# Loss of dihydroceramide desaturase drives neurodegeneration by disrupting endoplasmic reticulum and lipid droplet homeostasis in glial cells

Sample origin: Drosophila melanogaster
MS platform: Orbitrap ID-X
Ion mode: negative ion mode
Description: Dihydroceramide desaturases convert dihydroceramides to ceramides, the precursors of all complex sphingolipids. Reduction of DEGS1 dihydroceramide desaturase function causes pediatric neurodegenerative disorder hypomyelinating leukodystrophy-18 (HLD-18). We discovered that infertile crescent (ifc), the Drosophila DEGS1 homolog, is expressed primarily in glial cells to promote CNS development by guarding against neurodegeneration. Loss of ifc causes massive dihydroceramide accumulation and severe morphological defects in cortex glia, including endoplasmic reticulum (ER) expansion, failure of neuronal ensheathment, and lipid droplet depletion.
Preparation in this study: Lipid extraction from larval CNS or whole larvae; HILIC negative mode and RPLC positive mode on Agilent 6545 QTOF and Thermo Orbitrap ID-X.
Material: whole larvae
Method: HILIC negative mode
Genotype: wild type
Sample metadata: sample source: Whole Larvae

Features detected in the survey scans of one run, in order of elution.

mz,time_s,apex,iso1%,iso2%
631.483,66,2.0e4,-,-
762.529,66,1.5e4,-,-
131.035,67,1.8e5,-,-
145.049,67,1.5e5,5,-
146.028,67,8.1e4,-,-
166.040,67,7.2e4,-,-
736.477,67,4.6e4,-,-
261.125,67,4.2e4,17,-
147.066,67,3.9e4,-,-
842.558,67,3.9e4,-,-
762.493,67,3.8e4,38,-
221.093,67,1.3e4,-,-
734.461,67,1.2e4,-,-
129.056,67,1.4e5,-,-
788.547,67,2.5e4,-,-
150.009,67,2.3e4,-,-
120.012,67,1.3e4,-,-
816.543,68,1.1e5,-,-
87.045,68,7.0e4,10,-
85.030,68,3.2e4,-,-
142.051,68,2.4e4,-,-
157.052,68,2.0e4,-,-
771.532,68,1.4e4,-,-
124.040,68,1.2e4,-,-
764.511,68,1.3e5,-,-
793.545,68,5.1e4,-,-
762.496,68,3.5e4,36,-
845.577,68,1.9e4,-,-
235.109,68,1.8e4,-,-
227.104,68,1.3e4,-,-
87.045,69,1.5e5,5,-
231.135,69,4.3e4,12,-
229.145,69,3.3e4,-,-
174.023,69,3.1e4,-,-
160.070,69,1.7e4,-,-
114.069,69,1.5e4,-,-
202.072,69,5.1e4,-,-
74.025,69,3.9e4,-,-
194.049,69,2.0e4,-,-
87.009,69,6.9e4,-,-
